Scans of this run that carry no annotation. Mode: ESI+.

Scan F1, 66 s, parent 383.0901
dominant (above 25% of base peak)	205.067 383.093
intermediate (5-25%)	129.050 138.053 145.046 156.033 202.058 203.056 204.088 293.103

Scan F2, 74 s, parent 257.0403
dominant (above 25% of base peak)	98.985 106.049 173.021 229.046 257.044
intermediate (5-25%)	155.047 173.057 201.055 239.032 242.042

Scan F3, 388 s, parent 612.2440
dominant (above 25% of base peak)	612.248
intermediate (5-25%)	98.031 124.039 142.117 159.066 172.095 190.107 460.209 476.090 578.789

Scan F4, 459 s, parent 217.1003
dominant (above 25% of base peak)	217.103
intermediate (5-25%)	86.009 111.116 131.976 164.088 172.845 186.929 198.006 203.951 215.020

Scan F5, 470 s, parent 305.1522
dominant (above 25% of base peak)	305.155
intermediate (5-25%)	113.057 172.861 233.966 243.098 251.903 265.893 265.916 281.920 302.938

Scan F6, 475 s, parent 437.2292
dominant (above 25% of base peak)	437.232
intermediate (5-25%)	135.971 143.998 226.866 273.042 284.090 285.898 335.373 393.080 399.149

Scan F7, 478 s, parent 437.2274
dominant (above 25% of base peak)	201.060 298.135 307.846 321.387 337.202 358.383 359.069 359.843 362.142 376.273

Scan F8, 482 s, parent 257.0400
dominant (above 25% of base peak)	229.049 257.043
intermediate (5-25%)	155.048 173.056 211.036 239.031
minor (below 5%)	89.028 201.054 240.040 255.196

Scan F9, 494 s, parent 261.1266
dominant (above 25% of base peak)	261.130
intermediate (5-25%)	119.024 162.996 164.936 195.942 206.003 210.926 223.902 237.937 259.146

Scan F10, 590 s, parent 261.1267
dominant (above 25% of base peak)	261.130
minor (below 5%)	107.096 133.957 135.005 143.998 186.206 197.919 217.001 235.732 259.131

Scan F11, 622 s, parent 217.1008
dominant (above 25% of base peak)	217.104
intermediate (5-25%)	156.957 157.961 163.067 166.974 176.933 201.164 210.054 213.931 215.091

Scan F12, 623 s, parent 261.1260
dominant (above 25% of base peak)	64.978 159.825 173.196 180.953 190.028 204.936 217.102 252.235 259.022 259.064

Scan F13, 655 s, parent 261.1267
dominant (above 25% of base peak)	261.130
intermediate (5-25%)	156.053 188.060 229.871
minor (below 5%)	45.913 97.955 143.996 220.904 251.016 257.813

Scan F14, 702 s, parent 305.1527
dominant (above 25% of base peak)	305.157
intermediate (5-25%)	256.267
minor (below 5%)	58.060 96.959 121.104 174.905 194.788 227.884 279.982 303.128

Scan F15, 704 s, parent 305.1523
dominant (above 25% of base peak)	305.156
minor (below 5%)	66.893 105.984 209.881 212.867 243.086 252.867 255.822 279.906 289.744

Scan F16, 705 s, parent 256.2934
dominant (above 25% of base peak)	150.046 165.896 177.166 184.067 185.908 195.127 195.915 200.969 213.920 240.196

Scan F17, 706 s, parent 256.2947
dominant (above 25% of base peak)	91.943 115.965 156.985 175.965 195.913 199.069 201.924 213.928 231.931 237.198

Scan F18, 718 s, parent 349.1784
dominant (above 25% of base peak)	349.182
intermediate (5-25%)	165.061 228.888 242.971 250.176 250.824 255.161 273.151 300.014 315.987

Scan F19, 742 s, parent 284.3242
dominant (above 25% of base peak)	96.086 105.864 114.044 155.104 159.116 180.009 192.914 244.055 263.885 282.155

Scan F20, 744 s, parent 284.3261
dominant (above 25% of base peak)	284.329
intermediate (5-25%)	94.875 141.956 144.002 172.205 201.904 234.121 245.860 265.251 271.154

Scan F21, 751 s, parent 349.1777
dominant (above 25% of base peak)	349.181
intermediate (5-25%)	123.117 184.021 229.138 236.910 256.132 281.921 297.369 306.019 309.700

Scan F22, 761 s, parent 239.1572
dominant (above 25% of base peak)	239.160
intermediate (5-25%)	111.039 126.953 156.892 173.094 177.155 188.970 211.053 219.864 226.947

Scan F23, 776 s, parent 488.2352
dominant (above 25% of base peak)	488.242
intermediate (5-25%)	106.026 148.038 186.076 187.057 193.033 202.048 237.149 381.833 421.046

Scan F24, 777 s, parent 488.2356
dominant (above 25% of base peak)	121.102 148.041 171.120 270.159 285.104 290.900 331.170 425.842 455.185 464.176

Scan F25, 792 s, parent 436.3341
dominant (above 25% of base peak)	436.341
intermediate (5-25%)	120.866 123.039 155.011 174.109 274.138 278.808 300.887 339.285 421.359

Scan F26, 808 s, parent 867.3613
dominant (above 25% of base peak)	453.166
intermediate (5-25%)	454.169 455.171 456.167
minor (below 5%)	405.994 432.932 438.200 438.499 453.258 474.741

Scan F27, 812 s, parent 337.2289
dominant (above 25% of base peak)	239.160 337.234
intermediate (5-25%)	147.040 247.196 275.207 335.215
minor (below 5%)	119.084 173.969 246.086 265.124

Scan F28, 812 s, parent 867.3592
dominant (above 25% of base peak)	453.165 454.169
intermediate (5-25%)	455.164
minor (below 5%)	180.057 194.926 287.073 400.773 437.186 451.675 457.165

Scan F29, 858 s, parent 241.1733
dominant (above 25% of base peak)	241.175
intermediate (5-25%)	74.095 99.909 131.077 133.081 168.108 179.105 199.103 225.187 239.120

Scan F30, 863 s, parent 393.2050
dominant (above 25% of base peak)	393.205
intermediate (5-25%)	123.117 135.116 173.094 215.054 239.235 253.159 268.171 303.247 367.366

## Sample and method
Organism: Peltigera hymenina (lichen)
Mass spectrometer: maXis
Preparation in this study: Lichen surface scraped with a needle, extracted with organic solvent (50:50 acetonitrile/water), analysed by UHPLC on a C18 column with Maxis Q-TOF, positive ESI, data-dependent MS/MS.
This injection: extract: 50:50 acetonitrile/water; material: lichen surface scrape; method: UHPLC C18, Maxis Q-TOF, positive ESI
Dataset: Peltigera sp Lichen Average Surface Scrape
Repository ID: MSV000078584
